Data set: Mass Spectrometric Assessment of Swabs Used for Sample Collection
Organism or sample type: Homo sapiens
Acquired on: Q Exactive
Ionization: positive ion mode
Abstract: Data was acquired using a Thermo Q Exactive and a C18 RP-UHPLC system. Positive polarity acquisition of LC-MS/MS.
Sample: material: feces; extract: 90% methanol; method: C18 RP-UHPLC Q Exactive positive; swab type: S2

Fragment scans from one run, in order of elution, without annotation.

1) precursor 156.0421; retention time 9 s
dominant (> 50 %): 113.9639,156.0424,72.9375,131.9746
major (15–50 %): 90.9479,74.0967,132.9585
minor (4–15 %): 130.0629,115.9646,140.0466,108.9588,56.9653

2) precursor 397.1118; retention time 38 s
dominant (> 50 %): 397.1103
minor (4–15 %): 240.0560,353.2249,113.9378,329.0630

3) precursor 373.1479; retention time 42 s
dominant (> 50 %): 373.1432
minor (4–15 %): 146.0925,85.0797
trace (≤ 4 %): 53.9222

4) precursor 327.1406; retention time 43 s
dominant (> 50 %): 327.1434
minor (4–15 %): 89.0599,70.0656,84.0811,187.0614,227.1045,54.0289
trace (≤ 4 %): 50.0581

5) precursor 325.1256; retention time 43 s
dominant (> 50 %): 325.1271
minor (4–15 %): 85.0287,87.0443,297.8499,171.1010,84.0807,127.0391,70.0658
trace (≤ 4 %): 73.9447

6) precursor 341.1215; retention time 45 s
dominant (> 50 %): 341.1205
major (15–50 %): 241.1199
minor (4–15 %): 137.0602,264.1171,70.0654,85.0289,109.9533,66.9488

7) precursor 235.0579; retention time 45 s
dominant (> 50 %): 235.0583
minor (4–15 %): 175.0752,188.9246,211.9409,193.9306,189.0555,179.0708,120.0811
trace (≤ 4 %): 103.0393,110.8765,91.0542

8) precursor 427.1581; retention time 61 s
dominant (> 50 %): 427.1614
minor (4–15 %): 265.1058,189.0520,54.9355

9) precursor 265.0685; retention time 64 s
dominant (> 50 %): 265.0672
minor (4–15 %): 150.9839,98.9753,122.0714,105.0337,95.0489
trace (≤ 4 %): 212.9850,70.0653,135.0788,55.0546,95.0854,88.1126,109.0644,58.8919,53.0390

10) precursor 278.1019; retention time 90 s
dominant (> 50 %): 278.1030
minor (4–15 %): 260.0916,197.0185,149.9842

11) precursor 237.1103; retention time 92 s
dominant (> 50 %): 237.1101
minor (4–15 %): 135.0809,219.1027,134.0966,109.0650
trace (≤ 4 %): 81.0705,151.1121,97.0650,151.0404,183.0337

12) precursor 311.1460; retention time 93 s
dominant (> 50 %): 311.1467
minor (4–15 %): 116.0709
trace (≤ 4 %): 293.1375,139.0389,98.0602,293.0998,279.0295,148.1129,286.8656,217.7893,93.0616,74.0516

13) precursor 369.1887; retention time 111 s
dominant (> 50 %): 369.1905
minor (4–15 %): 337.0916,264.0633,168.0730
trace (≤ 4 %): 269.7813

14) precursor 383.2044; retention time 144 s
dominant (> 50 %): 383.2058
trace (≤ 4 %): 365.1573,365.1970,252.1348,325.1639,291.1017,243.0548,99.0445,97.0285,70.0655,215.8261,89.0604,107.1166,52.9052,87.0444,193.0343,325.9379

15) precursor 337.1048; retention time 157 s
dominant (> 50 %): 337.1055
trace (≤ 4 %): 319.1185,95.0856,167.0698,99.0445,178.0872,221.0803,319.1542,83.0495,169.0502,95.0490,85.0286,135.0802,181.0498,111.0439,87.0444,101.0603,221.1186,214.1523,306.9557,187.0756,70.0659

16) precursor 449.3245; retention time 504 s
dominant (> 50 %): 449.3244
trace (≤ 4 %): 71.0858,81.0699,57.0704,85.1016,89.0599,95.0854,431.3525,145.1019,169.1256,321.2411,175.1119,163.0753,69.0703,93.0698,263.0556,147.1170,107.0856,227.8433,188.1580,83.0854,56.0302

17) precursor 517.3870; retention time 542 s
dominant (> 50 %): 517.3926
minor (4–15 %): 57.0706,334.9088,133.1015,71.0858,148.9494,50.0263
